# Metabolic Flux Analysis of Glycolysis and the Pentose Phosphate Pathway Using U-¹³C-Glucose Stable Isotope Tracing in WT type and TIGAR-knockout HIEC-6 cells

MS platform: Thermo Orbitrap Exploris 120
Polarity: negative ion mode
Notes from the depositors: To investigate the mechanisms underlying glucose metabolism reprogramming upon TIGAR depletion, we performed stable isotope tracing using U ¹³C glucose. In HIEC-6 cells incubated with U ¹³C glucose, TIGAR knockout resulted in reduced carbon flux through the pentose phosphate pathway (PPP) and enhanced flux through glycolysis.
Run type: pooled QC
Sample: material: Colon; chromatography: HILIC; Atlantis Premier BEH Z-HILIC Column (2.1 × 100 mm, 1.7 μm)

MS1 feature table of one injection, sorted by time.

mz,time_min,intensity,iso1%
656.136,4.49,1.9e5,-
269.088,4.49,1.8e5,-
492.130,4.50,2.2e5,-
742.184,4.50,1.8e5,-
253.086,4.50,1.2e6,13
395.116,4.51,1.5e6,18
201.071,4.51,4.7e5,24
82.030,4.51,3.6e5,-
539.123,4.51,1.9e5,-
660.181,4.51,1.8e5,-
78.279,4.51,1.8e5,-
563.167,4.51,1.7e6,21
101.072,4.51,1.6e6,-
146.059,4.51,1.5e6,6
84.045,4.51,1.2e6,-
125.036,4.51,1.1e6,-
115.921,4.51,8.5e5,-
899.269,4.51,6.3e5,37
813.221,4.51,5.8e5,-
347.051,4.51,5.3e5,-
329.087,4.51,3.9e5,-
99.950,4.51,3.8e5,-
99.056,4.51,3.8e5,-
98.025,4.51,2.6e5,-
371.072,4.51,2.5e5,-
671.197,4.51,2.2e5,-
107.025,4.51,1.7e5,-
100.934,4.51,1.7e6,-
817.266,4.51,1.5e6,36
314.110,4.51,1.4e6,-
203.087,4.51,1.1e6,-
985.317,4.51,8.2e5,27
244.974,4.51,7.2e5,-
494.118,4.51,4.4e5,22
493.120,4.51,4.0e5,-
262.001,4.51,3.4e5,-
349.046,4.51,2.4e5,-
199.986,4.51,2.2e5,-
182.987,4.52,7.6e5,-
348.048,4.52,3.9e5,-
101.934,4.52,2.2e5,-
707.173,4.52,2.1e5,-
330.024,4.52,2.0e5,-
147.066,4.52,1.1e6,-
731.218,4.52,1.1e6,28
160.936,4.52,9.0e5,-
645.170,4.52,8.6e5,32
503.146,4.52,3.3e5,-
895.224,4.52,2.7e5,-
981.272,4.52,2.4e5,-
753.200,4.52,2.1e5,-
662.170,4.52,2.0e5,-
243.976,4.53,9.2e5,12
228.068,4.53,5.4e5,-
727.173,4.53,4.4e5,-
295.102,4.53,3.3e5,-
641.125,4.53,4.3e5,20
335.095,4.53,3.4e5,-
809.176,4.53,2.7e5,-
585.149,4.53,2.6e5,-
477.119,4.54,8.9e5,-
559.122,4.54,6.5e5,18
417.098,4.54,3.2e5,-
249.047,4.54,4.8e5,-
309.068,4.54,4.7e5,11
125.036,4.54,4.2e5,-
499.101,4.54,3.8e5,-
667.152,4.54,2.8e5,-
261.003,4.54,2.0e5,-
663.107,4.54,2.0e5,-
357.077,4.54,1.8e5,-
723.128,4.55,2.7e5,27
118.051,4.55,1.5e6,-
391.071,4.55,5.5e5,-
331.050,4.55,3.8e5,-
581.104,4.55,3.6e5,-
829.093,4.55,1.8e5,-
154.062,4.55,7.8e5,-
413.053,4.55,6.5e5,14
719.083,4.55,2.1e5,-
473.074,4.56,4.5e5,21
555.077,4.56,4.2e5,-
495.056,4.56,3.9e5,17
637.080,4.56,2.9e5,-
743.045,4.56,2.2e5,-
577.059,4.56,3.0e5,28
146.966,4.56,2.8e5,-
176.895,4.57,2.3e5,-
117.929,4.57,1.1e6,8
89.024,4.57,8.8e5,-
195.906,4.57,8.4e5,-
236.953,4.57,7.1e5,-
272.883,4.57,6.1e5,-
551.032,4.57,4.8e5,20
114.934,4.57,4.6e5,-
196.994,4.57,4.3e5,-
317.977,4.57,3.4e5,-
574.993,4.57,3.0e5,15
118.927,4.57,3.0e5,-
192.911,4.57,2.9e5,-
314.930,4.57,2.7e5,23
480.985,4.57,2.0e5,-
238.913,4.57,1.9e5,-
398.982,4.57,1.8e5,-
305.023,4.58,1.6e6,11
387.026,4.58,1.2e6,11
172.958,4.58,6.8e5,-
469.029,4.58,5.8e5,18
633.035,4.58,3.4e5,19
481.983,4.58,3.4e5,-
85.004,4.58,3.3e5,-
142.925,4.58,2.8e5,-
656.996,4.58,2.6e5,28
410.987,4.58,2.5e5,-
232.925,4.58,2.4e5,-
161.936,4.58,1.8e5,-
154.947,4.58,1.1e6,-
399.980,4.58,2.8e5,-
109.041,4.59,6.1e5,-
159.939,4.59,5.8e5,-
223.020,4.59,1.3e6,-
114.949,4.59,3.4e5,-
203.029,4.59,3.3e5,-
832.096,4.59,1.8e5,23
89.024,4.60,1.2e6,6
563.011,4.60,3.4e5,20
195.051,4.60,1.8e6,-
128.035,4.60,1.5e6,-
171.006,4.60,6.9e5,-
481.008,4.60,4.9e5,14
105.019,4.60,3.3e5,-
75.009,4.60,3.0e5,-
645.014,4.60,2.5e5,-
173.093,4.60,2.4e5,-
145.059,4.60,1.8e5,-
234.999,4.60,3.6e5,-
322.113,4.60,2.9e5,20
164.039,4.61,4.9e5,-
299.102,4.61,3.3e5,-
152.996,4.61,1.1e6,-
737.226,4.61,9.4e5,29
480.123,4.61,8.1e5,-
168.989,4.61,6.5e5,-
78.959,4.61,6.4e5,-
175.072,4.61,5.6e5,-
819.229,4.61,3.8e5,35
399.005,4.61,3.3e5,-
428.109,4.61,3.2e5,-
257.043,4.61,3.2e5,-
253.009,4.61,3.2e5,-
574.105,4.61,3.1e5,17
677.205,4.61,2.2e5,-
216.099,4.61,2.1e5,-
573.220,4.62,1.7e6,20
89.024,4.62,1.5e6,-
655.223,4.62,1.1e6,25
171.006,4.62,1.0e6,-
830.322,4.62,4.4e5,32
912.325,4.62,4.3e5,32
259.091,4.62,3.7e5,21
75.009,4.62,3.2e5,-
994.328,4.62,2.8e5,34
595.202,4.62,2.7e5,-
243.077,4.62,2.4e5,-
293.176,4.62,2.4e5,29
433.055,4.62,2.1e5,-
244.167,4.62,2.1e5,-
299.097,4.62,7.6e5,14
209.155,4.62,5.7e5,24
168.043,4.62,5.6e5,-
375.154,4.62,5.3e5,14
319.091,4.62,5.1e5,-
165.040,4.62,3.4e5,-
656.108,4.62,3.2e5,27
253.144,4.62,2.9e5,-
644.129,4.62,2.6e5,-
292.072,4.62,2.1e5,-
178.072,4.62,2.1e5,-
738.111,4.62,2.0e5,19
274.991,4.62,2.0e5,-
901.231,4.62,2.0e5,-
113.036,4.63,9.4e5,7
562.126,4.63,5.0e5,-
114.020,4.63,4.0e5,-
388.149,4.63,3.0e5,-
228.064,4.63,3.0e5,-
197.022,4.63,2.8e5,-
324.083,4.63,2.3e5,-
288.120,4.63,2.9e5,15
281.249,4.63,1.8e5,-
186.038,4.64,8.0e5,-
102.056,4.64,2.6e5,-
245.075,4.64,1.7e6,9
361.138,4.64,1.6e6,11
72.009,4.65,8.9e5,-
526.030,4.65,2.5e5,-
607.147,4.65,1.8e5,-
281.087,4.65,9.7e5,10
144.028,4.65,4.5e5,-
105.039,4.66,1.3e6,-
